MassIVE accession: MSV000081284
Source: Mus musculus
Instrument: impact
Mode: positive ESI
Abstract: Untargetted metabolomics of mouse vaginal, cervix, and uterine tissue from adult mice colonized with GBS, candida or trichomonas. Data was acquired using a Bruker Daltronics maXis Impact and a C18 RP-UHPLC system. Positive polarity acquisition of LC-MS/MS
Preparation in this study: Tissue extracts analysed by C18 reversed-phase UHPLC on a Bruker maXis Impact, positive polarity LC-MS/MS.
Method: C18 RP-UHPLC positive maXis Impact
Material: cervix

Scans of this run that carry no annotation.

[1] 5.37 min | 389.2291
{389.228 | 100}

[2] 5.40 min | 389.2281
{389.228 | 100; 389.113 | 1}

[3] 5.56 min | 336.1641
{331.221 | 5; 162.075 | 4; 138.052 | 31; 137.059 | 5; 136.055 | 100; 125.116 | 7; 124.115 | 63; 123.118 | 11; 81.073 | 8}

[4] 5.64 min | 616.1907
{616.191 | 100; 614.194 | 9; 560.179 | 1; 559.181 | 3; 558.179 | 13; 557.175 | 29; 557.061 | 1; 556.175 | 1; 555.177 | 2; 498.167 | 1}

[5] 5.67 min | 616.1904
{616.191 | 100; 614.195 | 7; 559.182 | 2; 558.179 | 12; 557.176 | 32; 555.180 | 2; 498.160 | 1}

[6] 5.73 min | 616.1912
{616.191 | 100; 614.196 | 7; 559.181 | 2; 558.179 | 12; 557.176 | 29; 556.185 | 1; 555.181 | 2; 498.160 | 1}

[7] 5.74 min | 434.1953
{303.127 | 8; 233.080 | 13; 175.047 | 11; 166.042 | 12; 153.035 | 9; 135.083 | 54; 133.067 | 16; 120.091 | 10; 119.088 | 100; 107.088 | 16}

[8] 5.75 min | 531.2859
{263.133 | 9; 135.083 | 6; 133.067 | 16; 120.091 | 11; 119.088 | 100}

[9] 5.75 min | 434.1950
{303.127 | 8; 233.080 | 11; 175.047 | 11; 166.042 | 12; 153.034 | 11; 135.083 | 51; 133.067 | 8; 120.091 | 10; 119.088 | 100; 107.088 | 17}

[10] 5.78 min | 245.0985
{135.083 | 60; 132.046 | 28; 128.987 | 24; 123.040 | 39; 119.087 | 39; 119.062 | 22; 110.977 | 25; 107.088 | 100; 98.977 | 35; 91.055 | 23}

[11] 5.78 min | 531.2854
{263.133 | 10; 135.083 | 7; 133.067 | 17; 120.090 | 10; 119.088 | 100; 118.088 | 3; 107.087 | 4}

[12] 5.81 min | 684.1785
{658.192 | 8; 657.185 | 42; 656.184 | 100; 612.194 | 13; 595.185 | 20; 594.179 | 58; 579.160 | 9; 522.151 | 19; 521.152 | 57; 498.163 | 9}

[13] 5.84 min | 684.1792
{658.182 | 10; 657.183 | 41; 656.183 | 100; 654.190 | 7; 638.169 | 9; 612.196 | 14; 595.186 | 25; 594.183 | 46; 522.155 | 19; 521.150 | 67}

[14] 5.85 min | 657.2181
{618.196 | 8; 617.193 | 42; 616.190 | 100; 615.199 | 3; 614.194 | 7; 558.177 | 4; 557.175 | 10}

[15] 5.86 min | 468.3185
{468.316 | 22; 450.312 | 6; 285.246 | 4; 258.112 | 3; 185.081 | 5; 184.077 | 100; 125.002 | 12; 104.110 | 33; 86.100 | 3}

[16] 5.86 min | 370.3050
{370.306 | 32; 346.076 | 16; 337.079 | 100; 336.073 | 19; 325.081 | 21; 316.080 | 17; 115.980 | 17; 85.031 | 41}

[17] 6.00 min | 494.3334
{494.333 | 15; 476.323 | 7; 437.206 | 6; 311.255 | 5; 258.118 | 5; 185.079 | 6; 184.076 | 100; 125.003 | 7; 104.109 | 25; 86.097 | 9}

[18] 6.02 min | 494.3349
{494.334 | 16; 476.323 | 4; 311.265 | 4; 184.076 | 100; 125.002 | 5; 104.108 | 20; 86.098 | 7}

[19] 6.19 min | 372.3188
{372.319 | 58; 313.244 | 8; 211.212 | 9; 144.103 | 22; 86.034 | 8; 85.030 | 100; 81.072 | 4; 60.084 | 4}

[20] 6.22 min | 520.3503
{520.349 | 21; 502.340 | 4; 481.241 | 4; 337.280 | 4; 185.079 | 6; 184.077 | 100; 125.002 | 6; 104.109 | 24; 86.098 | 4}

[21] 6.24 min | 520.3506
{520.351 | 18; 502.340 | 4; 337.280 | 3; 258.114 | 3; 185.080 | 6; 184.076 | 100; 125.001 | 7; 104.109 | 25; 86.098 | 4}

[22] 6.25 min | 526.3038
{524.290 | 17; 482.246 | 31; 481.243 | 100; 463.235 | 17; 386.285 | 22; 385.282 | 43; 361.278 | 14; 195.006 | 13; 184.078 | 19; 119.088 | 12}

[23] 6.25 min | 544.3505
{544.351 | 21; 526.341 | 5; 484.260 | 5; 483.258 | 20; 185.079 | 5; 184.076 | 100; 146.984 | 4; 125.002 | 4; 104.109 | 29; 86.099 | 5}

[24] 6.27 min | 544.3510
{544.351 | 19; 483.257 | 11; 185.079 | 6; 184.076 | 100; 146.984 | 4; 125.001 | 7; 104.109 | 26; 86.098 | 4}

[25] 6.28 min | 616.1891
{616.190 | 100; 614.194 | 7; 614.133 | 1; 572.166 | 2; 559.181 | 1; 558.178 | 8; 557.174 | 25; 557.084 | 1; 555.181 | 1; 437.205 | 1}

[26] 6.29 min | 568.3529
{568.347 | 17; 508.262 | 8; 507.260 | 33; 313.276 | 5; 185.079 | 7; 184.076 | 100; 146.984 | 5; 125.003 | 8; 104.109 | 29; 86.098 | 7}

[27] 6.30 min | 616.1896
{616.191 | 100; 614.190 | 8; 572.157 | 2; 559.180 | 2; 558.177 | 11; 557.175 | 33; 555.178 | 3; 543.155 | 1; 498.158 | 1; 478.000 | 1}

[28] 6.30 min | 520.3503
{520.349 | 15; 518.334 | 14; 459.256 | 34; 314.283 | 9; 313.280 | 47; 184.077 | 100; 146.984 | 45; 125.004 | 7; 104.109 | 20; 86.099 | 9}

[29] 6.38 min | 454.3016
{315.283 | 5; 314.283 | 26; 313.279 | 100; 282.284 | 23; 239.243 | 5; 173.025 | 3; 155.014 | 6; 95.087 | 4; 85.103 | 3}

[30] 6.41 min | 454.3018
{314.284 | 20; 313.280 | 100; 282.285 | 15; 239.242 | 3; 155.012 | 4; 95.086 | 4; 85.103 | 4}

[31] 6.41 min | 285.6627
{228.981 | 47; 210.972 | 31; 198.971 | 36; 184.076 | 100; 180.961 | 24; 172.956 | 39; 154.945 | 39; 136.933 | 35; 131.004 | 38; 104.109 | 45}

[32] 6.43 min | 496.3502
{496.350 | 18; 478.340 | 4; 313.280 | 5; 185.080 | 7; 184.076 | 100; 125.002 | 7; 104.109 | 24; 86.098 | 5}

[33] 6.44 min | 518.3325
{518.333 | 16; 478.339 | 5; 460.262 | 24; 459.258 | 100; 314.285 | 4; 313.280 | 19; 184.076 | 5; 146.984 | 18; 104.109 | 36; 86.098 | 4}

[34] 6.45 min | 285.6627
{216.984 | 24; 198.971 | 22; 184.077 | 100; 180.961 | 22; 172.955 | 21; 154.945 | 27; 125.002 | 20; 112.994 | 33; 104.108 | 62; 86.099 | 23}

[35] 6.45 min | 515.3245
{515.326 | 3; 478.338 | 8; 460.262 | 17; 459.258 | 100; 314.281 | 4; 313.281 | 21; 184.078 | 5; 146.984 | 16; 104.109 | 46; 86.099 | 7}

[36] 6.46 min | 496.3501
{496.351 | 17; 478.339 | 4; 313.280 | 5; 185.080 | 7; 184.076 | 100; 125.002 | 7; 104.109 | 24; 86.098 | 5}

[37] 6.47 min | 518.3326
{518.332 | 14; 478.338 | 4; 460.261 | 27; 459.258 | 100; 314.284 | 5; 313.279 | 20; 184.077 | 22; 146.984 | 19; 104.109 | 40; 86.099 | 5}

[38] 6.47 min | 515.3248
{478.339 | 3; 460.260 | 16; 459.258 | 100; 313.281 | 19; 184.075 | 4; 146.985 | 16; 104.109 | 43; 86.098 | 6}

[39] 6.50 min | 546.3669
{546.367 | 13; 544.345 | 11; 485.273 | 27; 459.260 | 7; 363.298 | 7; 340.300 | 9; 339.294 | 31; 184.076 | 100; 146.984 | 28; 104.108 | 27}

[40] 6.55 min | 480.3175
{341.303 | 4; 340.299 | 26; 339.295 | 100; 309.302 | 6; 308.301 | 12; 184.076 | 10; 155.012 | 6; 125.001 | 5; 104.108 | 10; 98.985 | 4}

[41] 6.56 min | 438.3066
{438.305 | 11; 421.306 | 3; 364.267 | 5; 285.304 | 6; 284.300 | 20; 267.293 | 28; 266.289 | 100; 155.012 | 8}

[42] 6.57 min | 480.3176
{341.303 | 5; 340.299 | 34; 339.295 | 100; 309.305 | 4; 308.301 | 19; 184.076 | 41; 155.013 | 5; 125.000 | 12; 104.108 | 47; 86.098 | 8}

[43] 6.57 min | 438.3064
{438.309 | 9; 420.296 | 4; 364.270 | 7; 285.305 | 4; 284.300 | 21; 267.291 | 18; 266.289 | 100; 155.013 | 8; 142.029 | 3; 98.986 | 3}

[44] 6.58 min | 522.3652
{522.365 | 23; 504.356 | 4; 339.296 | 7; 258.116 | 3; 185.080 | 6; 184.076 | 100; 125.001 | 5; 104.109 | 23; 86.098 | 4}

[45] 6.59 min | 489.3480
{489.348 | 100; 437.197 | 13; 419.188 | 14; 401.175 | 8}

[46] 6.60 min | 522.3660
{522.366 | 21; 504.355 | 4; 339.295 | 6; 258.114 | 3; 185.079 | 6; 184.076 | 100; 125.002 | 6; 104.109 | 26; 86.099 | 4}

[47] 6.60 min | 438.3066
{438.308 | 9; 420.300 | 5; 364.266 | 3; 285.304 | 3; 284.300 | 19; 267.291 | 22; 266.289 | 100; 184.076 | 3; 155.012 | 10; 98.986 | 4}

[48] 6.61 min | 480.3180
{340.300 | 7; 339.296 | 24; 308.300 | 5; 240.103 | 5; 184.076 | 98; 181.029 | 5; 125.002 | 28; 105.113 | 6; 104.109 | 100; 86.098 | 16}

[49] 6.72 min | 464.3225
{464.324 | 18; 446.310 | 7; 419.187 | 7; 390.288 | 10; 359.194 | 9; 327.295 | 8; 310.314 | 30; 293.309 | 27; 292.305 | 100; 155.013 | 9}

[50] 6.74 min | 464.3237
{464.324 | 14; 446.318 | 7; 390.285 | 10; 359.205 | 7; 341.183 | 8; 311.321 | 8; 310.314 | 27; 293.308 | 22; 292.306 | 100; 155.011 | 7}

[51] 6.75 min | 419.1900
{419.191 | 100; 416.314 | 5; 365.213 | 5; 360.201 | 3; 359.195 | 7; 341.185 | 10; 321.149 | 19; 285.113 | 4; 221.058 | 7; 146.983 | 6}

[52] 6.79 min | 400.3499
{400.349 | 97; 359.200 | 9; 342.278 | 5; 341.275 | 29; 284.275 | 6; 283.266 | 32; 239.238 | 7; 144.104 | 18; 86.032 | 6; 85.030 | 100}

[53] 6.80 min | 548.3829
{548.380 | 27; 365.313 | 4; 258.115 | 4; 185.081 | 4; 184.076 | 100; 125.002 | 6; 105.113 | 5; 104.109 | 25; 86.096 | 3}

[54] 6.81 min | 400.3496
{400.350 | 76; 342.280 | 4; 341.275 | 19; 283.269 | 7; 239.241 | 5; 144.104 | 15; 86.033 | 3; 85.030 | 100}

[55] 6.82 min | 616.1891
{616.191 | 100; 614.193 | 12; 558.299 | 8; 558.175 | 14; 557.292 | 7; 557.174 | 36; 433.300 | 15; 411.184 | 5; 184.077 | 5; 146.983 | 9}

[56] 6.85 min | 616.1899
{616.190 | 100; 614.187 | 8; 558.177 | 17; 557.299 | 10; 557.173 | 29; 434.309 | 6; 433.296 | 10}

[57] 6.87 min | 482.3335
{343.312 | 5; 342.317 | 29; 341.312 | 100; 283.266 | 17; 184.074 | 6}

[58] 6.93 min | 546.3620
{546.364 | 38; 488.294 | 21; 487.287 | 71; 461.275 | 16; 342.311 | 16; 341.311 | 89; 184.075 | 9; 164.994 | 8; 146.984 | 100; 86.099 | 8}

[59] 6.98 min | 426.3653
{426.366 | 100; 367.290 | 13; 247.247 | 3; 144.104 | 15; 135.119 | 4; 121.102 | 3; 109.102 | 3; 95.088 | 3; 86.033 | 3; 85.030 | 88}

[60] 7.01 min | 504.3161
{504.320 | 11; 462.276 | 22; 461.272 | 100; 443.261 | 8; 381.302 | 6; 342.313 | 5; 341.309 | 24; 195.007 | 13; 184.076 | 5; 120.968 | 7}

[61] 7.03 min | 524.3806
{524.380 | 24; 506.370 | 5; 341.310 | 6; 185.079 | 6; 184.076 | 100; 125.001 | 6; 104.109 | 24; 86.098 | 5}

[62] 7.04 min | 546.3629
{546.363 | 22; 489.295 | 4; 488.292 | 28; 487.288 | 100; 342.313 | 4; 341.311 | 14; 146.984 | 14; 104.108 | 37; 86.098 | 4}

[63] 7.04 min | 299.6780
{228.982 | 27; 216.981 | 33; 198.971 | 26; 190.965 | 23; 184.077 | 100; 172.956 | 28; 154.943 | 28; 131.004 | 20; 125.000 | 21; 104.108 | 43}

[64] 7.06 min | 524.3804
{524.381 | 24; 506.370 | 4; 341.311 | 5; 258.114 | 3; 185.079 | 6; 184.076 | 100; 125.001 | 6; 104.109 | 24; 86.098 | 5}

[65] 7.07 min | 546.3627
{546.362 | 21; 506.369 | 3; 489.294 | 4; 488.291 | 24; 487.288 | 100; 342.315 | 4; 341.310 | 15; 146.984 | 18; 104.109 | 34; 86.098 | 5}

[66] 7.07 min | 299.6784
{228.983 | 21; 216.982 | 29; 198.970 | 22; 184.077 | 100; 154.944 | 24; 149.012 | 26; 131.004 | 25; 125.002 | 18; 112.993 | 36; 104.108 | 43}

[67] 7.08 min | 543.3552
{543.355 | 6; 506.368 | 5; 488.292 | 15; 487.288 | 100; 341.311 | 17; 184.077 | 4; 146.983 | 16; 104.108 | 43; 86.098 | 6}

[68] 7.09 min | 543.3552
{543.355 | 4; 506.369 | 5; 488.290 | 16; 487.288 | 100; 342.314 | 3; 341.311 | 21; 184.076 | 3; 146.984 | 19; 104.109 | 42; 86.097 | 9}

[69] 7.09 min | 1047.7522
{1047.754 | 15; 546.364 | 4; 526.386 | 6; 525.383 | 31; 524.380 | 100; 184.075 | 11; 104.109 | 15}

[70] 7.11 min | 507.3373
{507.337 | 100; 367.323 | 4; 202.112 | 3; 142.062 | 3}

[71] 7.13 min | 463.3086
{463.310 | 100; 294.322 | 10; 183.039 | 6; 155.016 | 5}

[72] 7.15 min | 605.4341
{605.434 | 100; 561.280 | 1; 546.362 | 2; 487.289 | 1; 473.318 | 1; 342.315 | 1; 184.077 | 12; 104.110 | 2}

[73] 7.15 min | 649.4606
{649.462 | 100; 647.713 | 1; 647.420 | 2; 647.217 | 2; 646.210 | 1; 184.074 | 18}

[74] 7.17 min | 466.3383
{466.339 | 10; 464.313 | 8; 463.314 | 12; 392.303 | 6; 387.231 | 6; 313.333 | 9; 312.330 | 27; 295.324 | 27; 294.321 | 100; 155.012 | 5}

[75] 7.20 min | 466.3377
{466.336 | 17; 463.311 | 9; 448.323 | 6; 392.300 | 8; 313.336 | 5; 312.330 | 23; 295.323 | 23; 294.321 | 100; 155.013 | 8}

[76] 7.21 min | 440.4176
{440.417 | 64; 438.513 | 8; 341.329 | 26; 340.327 | 100; 301.297 | 5; 300.295 | 18; 284.273 | 17; 283.267 | 75; 123.118 | 11; 102.093 | 11}

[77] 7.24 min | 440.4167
{440.416 | 51; 438.506 | 15; 384.353 | 9; 341.330 | 19; 340.326 | 100; 300.295 | 21; 284.270 | 14; 283.269 | 49; 123.117 | 8; 102.094 | 19}

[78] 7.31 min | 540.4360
{540.433 | 30; 366.345 | 6; 341.330 | 22; 340.326 | 100; 284.274 | 5; 283.269 | 26; 184.076 | 11; 123.118 | 20; 104.109 | 4; 102.092 | 9}

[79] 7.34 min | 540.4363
{540.435 | 27; 366.344 | 7; 341.331 | 26; 340.327 | 100; 300.298 | 3; 284.272 | 7; 283.268 | 27; 184.076 | 8; 123.118 | 16; 102.093 | 7}

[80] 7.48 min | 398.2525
{398.252 | 100; 339.227 | 4; 337.215 | 4; 313.215 | 3; 184.077 | 3; 163.016 | 2}

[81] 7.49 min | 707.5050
{707.504 | 100; 398.252 | 2; 185.080 | 3; 184.075 | 25}

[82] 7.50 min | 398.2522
{398.252 | 100; 339.225 | 3; 337.207 | 5; 331.230 | 2; 184.081 | 2}

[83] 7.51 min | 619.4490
{619.450 | 100; 617.185 | 2; 616.187 | 5; 558.028 | 3; 540.014 | 12; 477.997 | 4; 476.001 | 2; 455.996 | 1; 393.976 | 2; 184.075 | 13}

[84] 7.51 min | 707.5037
{707.502 | 100; 185.078 | 3; 184.076 | 32}

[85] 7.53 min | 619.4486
{619.450 | 100; 617.189 | 3; 616.192 | 3; 558.023 | 1; 557.171 | 2; 540.015 | 7; 478.002 | 2; 475.999 | 1; 393.972 | 1; 184.076 | 3}

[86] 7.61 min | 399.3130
{399.314 | 100; 339.227 | 1; 337.208 | 1; 331.225 | 1; 231.080 | 1; 175.016 | 2}

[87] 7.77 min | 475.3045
{473.329 | 5; 419.243 | 8; 365.187 | 3; 364.181 | 18; 363.176 | 84; 308.117 | 23; 307.114 | 97; 252.051 | 14; 251.050 | 100; 175.016 | 4}

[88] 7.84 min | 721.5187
{721.519 | 36; 719.586 | 4; 666.498 | 10; 542.500 | 9; 362.284 | 3; 361.279 | 11; 185.078 | 8; 184.075 | 100}

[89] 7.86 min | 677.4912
{677.491 | 100; 185.082 | 2; 184.076 | 23}

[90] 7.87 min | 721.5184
{721.519 | 34; 719.587 | 3; 666.500 | 10; 542.499 | 12; 361.279 | 9; 185.079 | 5; 184.076 | 100}

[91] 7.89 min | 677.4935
{677.491 | 100; 373.214 | 2; 184.075 | 25}

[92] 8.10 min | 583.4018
{583.403 | 100; 389.260 | 2; 184.074 | 3}

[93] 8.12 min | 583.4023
{583.403 | 100; 581.359 | 4; 519.267 | 5; 184.074 | 5}

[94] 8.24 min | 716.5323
{577.522 | 6; 576.516 | 24; 575.515 | 50; 263.240 | 4; 184.075 | 100; 125.003 | 3}

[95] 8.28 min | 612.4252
{612.424 | 100; 184.077 | 5; 145.103 | 3}

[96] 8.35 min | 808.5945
{808.595 | 73; 806.579 | 16; 751.535 | 17; 750.524 | 21; 749.522 | 44; 626.530 | 16; 625.526 | 36; 603.543 | 15; 184.076 | 100; 146.983 | 88}

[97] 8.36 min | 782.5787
{782.579 | 15; 780.562 | 5; 724.509 | 4; 723.503 | 7; 721.488 | 4; 599.508 | 7; 577.529 | 4; 185.078 | 4; 184.075 | 100; 146.983 | 18}

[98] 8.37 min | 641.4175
{641.417 | 100; 639.401 | 24; 638.400 | 3; 134.059 | 1}

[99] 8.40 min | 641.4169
{641.417 | 100; 639.401 | 15; 638.394 | 2; 283.262 | 2; 134.059 | 1}

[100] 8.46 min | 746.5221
{746.521 | 32; 704.484 | 15; 703.478 | 28; 605.496 | 12; 602.529 | 18; 361.278 | 24; 279.273 | 11; 184.076 | 100; 164.010 | 18; 120.966 | 13}
